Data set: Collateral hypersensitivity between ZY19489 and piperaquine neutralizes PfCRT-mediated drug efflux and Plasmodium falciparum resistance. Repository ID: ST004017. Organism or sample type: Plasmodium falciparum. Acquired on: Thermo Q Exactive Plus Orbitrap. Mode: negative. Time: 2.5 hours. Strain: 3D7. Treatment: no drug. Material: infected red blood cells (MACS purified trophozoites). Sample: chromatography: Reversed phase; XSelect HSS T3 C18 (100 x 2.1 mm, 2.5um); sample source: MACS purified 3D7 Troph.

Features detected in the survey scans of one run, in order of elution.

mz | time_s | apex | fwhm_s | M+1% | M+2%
539.372 | 1109 | 6.7e4 | 7 | - | -
441.335 | 1109 | 3.3e5 | 7 | 26 | -
295.204 | 1109 | 2.4e5 | 7 | 19 | -
455.351 | 1109 | 2.0e5 | 5 | 25 | -
525.410 | 1109 | 8.9e4 | 6 | 29 | -
260.188 | 1109 | 7.6e4 | 8 | - | -
271.167 | 1109 | 7.0e4 | 6 | - | -
367.298 | 1110 | 2.0e5 | 7 | 23 | -
328.287 | 1110 | 1.8e5 | 7 | 21 | -
522.357 | 1110 | 1.4e5 | 8 | 32 | -
278.154 | 1110 | 1.1e5 | 7 | - | -
252.198 | 1110 | 1.1e5 | 7 | - | -
495.327 | 1110 | 6.6e4 | 3 | - | -
356.282 | 1110 | 5.8e4 | 5 | - | -
401.340 | 1110 | 4.9e5 | 9 | 24 | -
390.286 | 1110 | 2.6e5 | 9 | - | -
301.214 | 1110 | 1.8e5 | 20 | - | -
331.180 | 1110 | 1.3e5 | 6 | - | -
389.289 | 1110 | 1.3e5 | 9 | - | -
453.444 | 1110 | 1.2e5 | 11 | 30 | -
313.121 | 1110 | 1.2e5 | 5 | - | -
250.159 | 1110 | 1.0e5 | 4 | - | -
377.296 | 1110 | 1.0e5 | 4 | - | -
406.281 | 1110 | 9.9e4 | 8 | - | -
360.202 | 1110 | 6.7e4 | 6 | - | -
313.251 | 1110 | 6.2e4 | 11 | - | -
321.196 | 1110 | 6.2e4 | 7 | - | -
481.311 | 1111 | 2.5e5 | 5 | 29 | -
354.266 | 1111 | 2.3e5 | 5 | 19 | -
260.151 | 1111 | 1.6e5 | 16 | - | -
286.240 | 1111 | 1.4e5 | 22 | - | -
304.178 | 1111 | 1.2e5 | 9 | - | -
340.287 | 1111 | 1.0e5 | 7 | - | -
411.180 | 1111 | 9.3e4 | 7 | - | -
452.315 | 1111 | 9.1e4 | 6 | - | -
306.185 | 1111 | 8.3e4 | 5 | - | -
482.326 | 1111 | 7.2e4 | 4 | - | -
314.162 | 1111 | 6.8e4 | 8 | - | -
412.176 | 1111 | 6.6e4 | 7 | - | -
290.135 | 1111 | 6.0e4 | 5 | - | -
480.315 | 1111 | 6.0e4 | 5 | - | -
352.251 | 1111 | 5.8e4 | 4 | - | -
468.310 | 1112 | 3.1e5 | 5 | 25 | -
277.133 | 1112 | 1.8e5 | 4 | - | -
285.183 | 1112 | 1.2e5 | 13 | - | -
495.419 | 1112 | 9.1e4 | 6 | - | -
439.356 | 1112 | 8.3e4 | 7 | - | -
267.172 | 1112 | 7.8e4 | 25 | - | -
506.362 | 1112 | 7.1e4 | 7 | - | -
257.140 | 1112 | 5.9e4 | 5 | - | -
251.177 | 1112 | 1.3e5 | 6 | - | -
313.178 | 1112 | 9.1e4 | 5 | - | -
287.162 | 1112 | 6.0e4 | 6 | - | -
301.178 | 1113 | 6.0e5 | 5 | 15 | -
282.949 | 1113 | 2.2e5 | 5 | - | -
293.188 | 1113 | 1.5e5 | 5 | - | -
386.179 | 1113 | 1.0e5 | 7 | - | -
385.183 | 1113 | 9.8e4 | 7 | - | -
370.223 | 1113 | 3.0e5 | 5 | 15 | -
345.196 | 1113 | 2.4e5 | 5 | 34 | 28
536.372 | 1113 | 2.1e5 | 6 | 33 | -
406.244 | 1113 | 1.7e5 | 5 | - | -
262.182 | 1113 | 1.6e5 | 6 | 17 | -
369.227 | 1113 | 1.3e5 | 5 | - | -
344.168 | 1113 | 1.0e5 | 7 | - | -
343.171 | 1113 | 9.4e4 | 7 | - | -
405.248 | 1113 | 8.4e4 | 5 | - | -
350.181 | 1113 | 7.9e4 | 5 | - | -
360.187 | 1113 | 6.7e4 | 5 | - | -
520.377 | 1113 | 5.9e4 | 5 | - | -
475.356 | 1114 | 1.3e5 | 5 | - | -
332.176 | 1114 | 1.2e5 | 14 | - | -
417.224 | 1115 | 6.0e4 | 7 | - | -
333.155 | 1115 | 3.5e5 | 5 | 12 | -
298.168 | 1115 | 2.9e5 | 5 | 17 | -
326.216 | 1115 | 2.1e5 | 6 | 19 | -
509.325 | 1115 | 1.9e5 | 5 | 27 | -
332.159 | 1115 | 1.8e5 | 5 | - | -
352.178 | 1115 | 1.6e5 | 6 | 16 | -
296.224 | 1115 | 7.0e4 | 6 | - | -
421.309 | 1115 | 6.2e4 | 6 | - | -
475.281 | 1116 | 4.9e5 | 5 | 29 | -
270.208 | 1116 | 3.0e5 | 11 | 20 | -
454.283 | 1116 | 2.5e5 | 4 | 25 | -
491.351 | 1116 | 2.3e5 | 5 | 33 | -
438.288 | 1116 | 1.3e5 | 4 | - | -
296.152 | 1116 | 9.6e4 | 11 | - | -
440.304 | 1116 | 6.1e4 | 5 | - | -
266.141 | 1117 | 3.8e5 | 5 | 15 | -
334.174 | 1117 | 2.9e5 | 6 | 8 | -
456.299 | 1117 | 1.7e5 | 5 | 24 | -
526.341 | 1117 | 7.5e4 | 5 | - | -
610.409 | 1117 | 5.9e4 | 5 | - | -
455.314 | 1118 | 5.9e5 | 6 | 29 | -
335.170 | 1118 | 5.6e5 | 6 | - | -
528.356 | 1118 | 3.6e5 | 4 | 26 | -
523.341 | 1118 | 2.5e5 | 11 | - | -
351.267 | 1118 | 2.1e5 | 11 | 24 | -
368.318 | 1118 | 1.7e5 | 7 | 21 | -
595.399 | 1118 | 1.0e5 | 6 | 36 | -
547.338 | 1118 | 8.0e4 | 5 | - | -
470.325 | 1118 | 2.5e5 | 5 | 24 | 16
334.186 | 1118 | 2.0e5 | 11 | - | -
256.193 | 1118 | 1.2e5 | 13 | - | -
542.383 | 1118 | 1.1e5 | 5 | 35 | -
527.372 | 1118 | 1.1e5 | 6 | 29 | -
333.190 | 1118 | 1.0e5 | 11 | - | -
278.154 | 1118 | 7.4e4 | 8 | - | -
431.224 | 1118 | 7.2e4 | 7 | - | -
279.149 | 1118 | 6.7e4 | 6 | - | -
358.206 | 1118 | 5.8e4 | 6 | - | -
597.414 | 1119 | 5.6e5 | 5 | 37 | 8
425.340 | 1119 | 2.8e5 | 6 | 24 | -
361.199 | 1119 | 2.1e5 | 6 | - | -
534.309 | 1119 | 1.8e5 | 6 | 35 | -
432.221 | 1119 | 9.1e4 | 7 | - | -
541.388 | 1119 | 6.7e4 | 5 | - | -
567.404 | 1119 | 6.0e4 | 5 | - | -
403.232 | 1119 | 4.8e5 | 6 | 13 | 34
343.133 | 1119 | 2.3e5 | 5 | 20 | 36
349.197 | 1119 | 1.5e5 | 5 | - | -
606.367 | 1119 | 1.3e5 | 5 | 32 | -
430.155 | 1120 | 7.9e4 | 6 | - | -
402.236 | 1120 | 6.1e4 | 6 | - | -
428.315 | 1121 | 2.9e5 | 13 | 24 | -
374.218 | 1121 | 1.7e5 | 8 | 16 | -
373.221 | 1121 | 9.0e4 | 6 | - | -
327.267 | 1121 | 6.4e4 | 8 | - | -
294.245 | 1121 | 1.2e5 | 8 | - | -
354.194 | 1121 | 9.0e4 | 10 | - | -
299.279 | 1121 | 8.5e4 | 6 | - | -
495.310 | 1121 | 6.5e4 | 11 | - | -
335.212 | 1122 | 1.9e5 | 9 | 16 | 35
250.182 | 1122 | 1.7e5 | 11 | 17 | -
352.214 | 1122 | 1.4e5 | 16 | 21 | -
409.345 | 1122 | 8.1e4 | 8 | - | -
360.294 | 1122 | 7.8e4 | 5 | - | -
364.197 | 1122 | 6.5e4 | 6 | - | -
369.314 | 1122 | 5.8e4 | 11 | - | -
469.366 | 1122 | 1.8e5 | 16 | 27 | -
348.202 | 1123 | 2.9e5 | 6 | 11 | -
337.287 | 1123 | 1.9e5 | 6 | 25 | -
347.206 | 1124 | 1.3e5 | 6 | - | -
342.194 | 1124 | 2.4e5 | 8 | 18 | -
285.183 | 1124 | 1.3e5 | 7 | - | -
353.319 | 1124 | 1.2e5 | 7 | 25 | -
332.166 | 1125 | 1.3e5 | 17 | 25 | 33
362.182 | 1125 | 6.6e4 | 7 | - | -
509.361 | 1125 | 2.7e5 | 6 | 31 | -
318.185 | 1125 | 2.3e5 | 7 | 19 | -
319.217 | 1125 | 1.6e5 | 7 | 15 | 35
396.219 | 1125 | 8.5e4 | 5 | - | -
510.393 | 1125 | 7.7e4 | 13 | 29 | -
395.223 | 1125 | 6.9e4 | 5 | - | -
267.181 | 1126 | 9.0e4 | 10 | - | -
401.340 | 1127 | 6.1e5 | 8 | 25 | -
362.199 | 1127 | 1.2e5 | 7 | - | -
347.212 | 1127 | 1.0e5 | 9 | - | -
252.198 | 1127 | 2.7e5 | 7 | 18 | -
267.209 | 1127 | 1.5e5 | 7 | 17 | -
355.298 | 1127 | 6.3e4 | 36 | - | -
479.351 | 1127 | 6.0e4 | 5 | - | -
284.152 | 1128 | 3.0e5 | 5 | 14 | -
250.146 | 1128 | 1.3e5 | 20 | - | -
269.141 | 1128 | 6.2e4 | 7 | - | -
395.293 | 1129 | 2.7e5 | 8 | 23 | -
299.199 | 1129 | 1.8e5 | 9 | 15 | -
294.209 | 1130 | 2.3e5 | 5 | 18 | 58
338.272 | 1130 | 1.1e5 | 9 | - | -
335.199 | 1130 | 5.8e4 | 6 | - | -
362.220 | 1130 | 5.7e4 | 8 | - | -
328.178 | 1130 | 1.2e5 | 36 | - | -
353.050 | 1130 | 1.1e5 | 5 | - | -
305.188 | 1130 | 7.8e4 | 11 | - | -
291.173 | 1131 | 1.9e5 | 6 | - | -
331.181 | 1131 | 1.5e5 | 5 | - | -
411.240 | 1131 | 1.4e5 | 5 | 22 | -
390.286 | 1131 | 1.3e5 | 15 | - | -
522.357 | 1131 | 1.0e5 | 9 | 34 | -
345.277 | 1131 | 8.8e4 | 17 | - | -
331.225 | 1131 | 7.3e4 | 42 | - | -
566.456 | 1131 | 2.3e5 | 5 | 35 | -
448.328 | 1131 | 6.0e4 | 4 | - | -
385.309 | 1132 | 5.6e5 | 6 | 22 | -
282.149 | 1132 | 3.2e5 | 5 | 14 | 32
358.206 | 1132 | 1.2e5 | 9 | - | -
354.303 | 1132 | 1.0e5 | 9 | - | -
336.183 | 1132 | 6.7e4 | 25 | - | -
392.177 | 1132 | 6.6e4 | 8 | - | -
636.498 | 1132 | 6.1e4 | 5 | - | -
292.178 | 1133 | 4.2e5 | 7 | 16 | -
252.161 | 1133 | 3.3e5 | 30 | 15 | -
329.192 | 1133 | 3.2e5 | 6 | 35 | -
473.325 | 1133 | 2.6e5 | 6 | 27 | -
536.372 | 1133 | 1.8e5 | 5 | 28 | -
360.183 | 1133 | 1.2e5 | 6 | - | -
937.245 | 1133 | 8.7e4 | 7 | 51 | -
359.187 | 1133 | 8.0e4 | 5 | - | -
378.191 | 1133 | 7.0e4 | 10 | - | -
340.178 | 1133 | 6.0e4 | 16 | - | -
531.440 | 1133 | 5.9e4 | 5 | - | -
329.283 | 1133 | 5.8e4 | 8 | - | -
580.472 | 1133 | 4.6e5 | 4 | 32 | -
294.220 | 1133 | 7.1e4 | 5 | - | -
329.171 | 1133 | 6.5e4 | 5 | - | -
470.325 | 1133 | 6.4e4 | 5 | - | -
594.451 | 1133 | 5.8e4 | 4 | - | -
467.314 | 1134 | 3.9e5 | 6 | 25 | -
438.108 | 1134 | 1.3e5 | 5 | - | -
484.341 | 1134 | 1.1e5 | 5 | - | -
336.150 | 1134 | 9.6e4 | 6 | - | -
374.179 | 1134 | 9.2e4 | 5 | - | -
525.393 | 1134 | 6.4e4 | 6 | - | -
322.165 | 1134 | 3.6e5 | 6 | 15 | -
537.356 | 1134 | 3.4e5 | 5 | 30 | -
523.377 | 1134 | 1.4e5 | 5 | 28 | -
539.372 | 1134 | 1.4e5 | 6 | 30 | -
543.367 | 1134 | 1.3e5 | 6 | 30 | -
503.312 | 1134 | 1.2e5 | 5 | - | -
344.194 | 1134 | 1.2e5 | 6 | - | -
280.157 | 1134 | 1.0e5 | 27 | - | -
553.388 | 1134 | 1.0e5 | 5 | - | -
489.296 | 1134 | 8.0e4 | 5 | - | -
538.388 | 1134 | 7.7e4 | 7 | - | -
268.229 | 1134 | 7.4e4 | 8 | - | -
550.388 | 1134 | 7.3e4 | 5 | - | -
494.314 | 1134 | 7.2e4 | 3 | - | -
464.315 | 1134 | 6.6e4 | 5 | - | -
418.186 | 1134 | 6.3e4 | 5 | - | -
451.320 | 1134 | 6.3e4 | 10 | - | -
253.145 | 1135 | 5.7e5 | 6 | 15 | -
266.213 | 1135 | 4.6e5 | 6 | 18 | -
453.372 | 1135 | 3.7e5 | 8 | 29 | -
393.350 | 1135 | 1.9e5 | 7 | 25 | -
357.277 | 1135 | 1.8e5 | 6 | 22 | -
469.330 | 1135 | 1.5e5 | 7 | 27 | -
521.361 | 1135 | 1.5e5 | 5 | 27 | -
353.319 | 1135 | 1.3e5 | 6 | - | -
311.207 | 1135 | 1.3e5 | 11 | - | -
390.249 | 1135 | 1.2e5 | 8 | - | -
310.168 | 1135 | 1.2e5 | 27 | - | -
386.329 | 1135 | 9.4e4 | 6 | - | -
341.987 | 1135 | 7.8e4 | 5 | - | -
373.182 | 1135 | 7.3e4 | 5 | - | -
593.383 | 1135 | 6.9e4 | 5 | - | -
416.229 | 1135 | 6.8e4 | 9 | - | -
373.142 | 1135 | 6.4e4 | 5 | - | -
276.138 | 1135 | 5.9e4 | 5 | - | -
366.194 | 1135 | 5.7e4 | 28 | - | -
341.210 | 1135 | 3.3e5 | 7 | 17 | -
325.215 | 1135 | 3.2e5 | 18 | - | -
350.235 | 1135 | 2.5e5 | 5 | 22 | -
519.346 | 1135 | 1.7e5 | 4 | - | -
430.205 | 1135 | 1.1e5 | 6 | - | -
370.244 | 1135 | 8.5e4 | 10 | - | -
359.171 | 1135 | 8.3e4 | 5 | - | -
429.209 | 1135 | 7.8e4 | 7 | - | -
328.251 | 1135 | 6.1e4 | 14 | - | -
372.252 | 1135 | 5.7e4 | 7 | - | -
451.356 | 1136 | 5.5e5 | 6 | 29 | -
401.216 | 1136 | 4.2e5 | 6 | 14 | 32
360.294 | 1136 | 1.9e5 | 12 | 20 | -
289.167 | 1136 | 1.3e5 | 23 | - | -
540.404 | 1136 | 8.2e4 | 9 | - | -
386.219 | 1136 | 7.7e4 | 12 | - | -
551.372 | 1136 | 7.0e4 | 8 | - | -
505.330 | 1136 | 6.8e4 | 5 | - | -
312.230 | 1136 | 6.3e4 | 6 | - | -
277.193 | 1137 | 1.2e5 | 12 | - | -
935.229 | 1137 | 1.1e5 | 7 | 53 | -
314.154 | 1137 | 9.6e4 | 6 | - | -
498.357 | 1137 | 8.0e4 | 5 | - | -
360.202 | 1137 | 7.7e4 | 9 | - | -
470.398 | 1137 | 6.8e4 | 7 | - | -
333.202 | 1137 | 6.1e4 | 19 | - | -
257.188 | 1137 | 4.1e5 | 7 | 13 | -
318.906 | 1137 | 3.1e5 | 5 | - | -
316.909 | 1137 | 2.3e5 | 5 | - | -
293.165 | 1137 | 1.9e5 | 6 | - | -
281.188 | 1137 | 1.8e5 | 25 | - | -
388.272 | 1137 | 1.6e5 | 5 | - | -
320.903 | 1137 | 1.4e5 | 5 | - | -
372.277 | 1137 | 1.0e5 | 6 | - | -
318.230 | 1137 | 7.0e4 | 7 | - | -
477.178 | 1137 | 6.8e4 | 8 | - | -
271.156 | 1137 | 6.1e4 | 19 | - | -
420.277 | 1138 | 1.5e5 | 4 | - | -
481.403 | 1138 | 1.3e5 | 6 | 29 | -
384.313 | 1138 | 5.8e4 | 8 | - | -
422.293 | 1138 | 6.6e4 | 6 | - | -
434.312 | 1138 | 5.8e4 | 11 | - | -
301.214 | 1139 | 4.9e5 | 7 | 15 | -
370.225 | 1139 | 4.2e5 | 7 | 23 | -
370.261 | 1139 | 4.0e5 | 6 | 22 | -
383.293 | 1139 | 1.6e5 | 6 | - | -
452.304 | 1139 | 9.4e4 | 4 | - | -
305.174 | 1139 | 9.0e4 | 4 | - | -
277.170 | 1139 | 8.8e4 | 6 | - | -
387.324 | 1139 | 8.3e4 | 8 | - | -
352.251 | 1139 | 7.7e4 | 7 | - | -
411.324 | 1139 | 7.4e4 | 7 | - | -
426.344 | 1139 | 6.1e4 | 9 | - | -
382.262 | 1139 | 5.9e4 | 8 | - | -
429.299 | 1140 | 2.0e5 | 7 | 23 | -
441.335 | 1140 | 1.8e5 | 6 | - | -
307.043 | 1140 | 7.4e4 | 40 | - | -
409.345 | 1140 | 6.8e4 | 9 | - | -
382.309 | 1140 | 6.5e4 | 6 | - | -
299.151 | 1140 | 6.5e4 | 6 | - | -
307.181 | 1140 | 5.7e4 | 6 | - | -
397.309 | 1140 | 2.6e5 | 8 | 23 | -
424.309 | 1140 | 2.6e5 | 5 | 30 | -
303.194 | 1140 | 1.5e5 | 15 | - | -
305.050 | 1140 | 9.5e4 | 40 | - | -
357.314 | 1140 | 6.6e4 | 15 | - | -
255.172 | 1141 | 1.6e5 | 8 | - | -
461.184 | 1141 | 1.1e5 | 9 | - | -
309.172 | 1141 | 6.7e4 | 5 | - | -
292.204 | 1141 | 5.7e4 | 6 | - | -
368.301 | 1141 | 2.0e5 | 14 | - | -
523.413 | 1141 | 7.0e4 | 10 | - | -
269.140 | 1141 | 6.7e4 | 8 | - | -
318.185 | 1142 | 4.4e5 | 7 | 17 | 31
393.241 | 1142 | 6.5e4 | 36 | - | -
300.183 | 1143 | 4.5e5 | 23 | 17 | -
565.424 | 1143 | 9.0e4 | 4 | - | -
484.377 | 1143 | 8.9e4 | 7 | - | -
335.171 | 1143 | 6.5e4 | 20 | - | -
283.156 | 1143 | 5.9e4 | 5 | - | -
388.234 | 1143 | 4.4e5 | 7 | 16 | -
293.188 | 1143 | 2.5e5 | 7 | 17 | -
387.237 | 1143 | 2.2e5 | 7 | 14 | 32
306.046 | 1143 | 1.4e5 | 39 | - | -
344.209 | 1143 | 1.1e5 | 65 | - | -
310.276 | 1143 | 7.6e4 | 14 | - | -
388.247 | 1143 | 7.5e4 | 11 | - | -
357.241 | 1144 | 5.7e5 | 13 | 20 | -
415.356 | 1144 | 1.5e5 | 6 | 27 | -
254.213 | 1144 | 8.9e4 | 7 | - | -
317.210 | 1144 | 7.6e4 | 13 | - | -
327.230 | 1144 | 3.9e5 | 10 | 20 | -
298.167 | 1144 | 1.8e5 | 12 | - | -
262.146 | 1144 | 1.2e5 | 6 | - | -
309.183 | 1144 | 1.1e5 | 7 | - | -
340.287 | 1144 | 8.7e4 | 9 | - | -
388.197 | 1144 | 6.4e4 | 11 | - | -
384.196 | 1144 | 6.3e4 | 8 | - | -
497.398 | 1144 | 6.3e4 | 29 | - | -
276.055 | 1144 | 5.7e4 | 36 | - | -
376.235 | 1145 | 1.3e5 | 6 | - | -
352.191 | 1145 | 8.8e4 | 5 | - | -
414.299 | 1145 | 7.7e4 | 15 | - | -
297.148 | 1145 | 6.4e4 | 4 | - | -
386.293 | 1145 | 5.9e4 | 6 | - | -
366.303 | 1146 | 4.1e5 | 5 | 24 | -
251.214 | 1146 | 2.9e5 | 5 | 15 | -
304.214 | 1146 | 1.0e5 | 7 | - | -
445.189 | 1146 | 5.3e5 | 5 | 26 | -
255.209 | 1146 | 2.7e5 | 15 | - | -
291.186 | 1146 | 2.3e5 | 14 | 15 | 32
308.188 | 1146 | 1.9e5 | 26 | 19 | -
267.172 | 1146 | 1.2e5 | 10 | - | -
361.228 | 1146 | 7.7e4 | 18 | - | -
308.261 | 1147 | 2.4e5 | 5 | 21 | -
304.170 | 1147 | 1.9e5 | 10 | - | -
487.257 | 1147 | 1.3e5 | 5 | 27 | -
267.209 | 1147 | 8.6e4 | 15 | - | -
495.382 | 1147 | 6.5e4 | 20 | - | -
278.154 | 1147 | 2.3e5 | 5 | - | -
525.393 | 1147 | 1.2e5 | 6 | - | -
511.377 | 1147 | 1.2e5 | 8 | - | -
467.162 | 1147 | 7.7e4 | 5 | - | -
362.231 | 1147 | 6.3e4 | 6 | - | -
369.248 | 1147 | 6.1e4 | 34 | - | -
338.271 | 1148 | 4.4e5 | 6 | 22 | -
469.330 | 1148 | 3.0e5 | 5 | 27 | -
324.180 | 1148 | 2.4e5 | 5 | 15 | -
338.166 | 1148 | 1.5e5 | 6 | - | -
483.346 | 1148 | 8.9e4 | 8 | - | -
356.282 | 1148 | 8.3e4 | 7 | - | -
498.393 | 1148 | 8.1e4 | 6 | - | -
490.265 | 1148 | 7.8e4 | 5 | - | -
280.151 | 1148 | 7.1e4 | 5 | - | -
437.340 | 1148 | 5.9e4 | 11 | - | -
347.206 | 1148 | 4.6e5 | 7 | 12 | 27
471.262 | 1148 | 2.3e5 | 5 | 24 | -
271.204 | 1148 | 1.4e5 | 19 | - | -
304.195 | 1148 | 1.0e5 | 6 | - | -
541.388 | 1148 | 7.6e4 | 5 | - | -
753.259 | 1148 | 6.2e4 | 6 | - | -
334.251 | 1149 | 6.2e5 | 6 | 20 | -
368.318 | 1149 | 6.1e5 | 6 | 24 | -
250.218 | 1149 | 1.7e5 | 5 | - | -
935.228 | 1149 | 1.1e5 | 7 | 53 | -
542.419 | 1149 | 1.0e5 | 6 | - | -
524.408 | 1149 | 7.1e4 | 5 | - | -
335.199 | 1149 | 7.0e4 | 15 | - | -
420.223 | 1149 | 6.9e4 | 5 | - | -
400.291 | 1149 | 5.7e4 | 23 | - | -
553.388 | 1150 | 4.7e5 | 5 | 32 | -
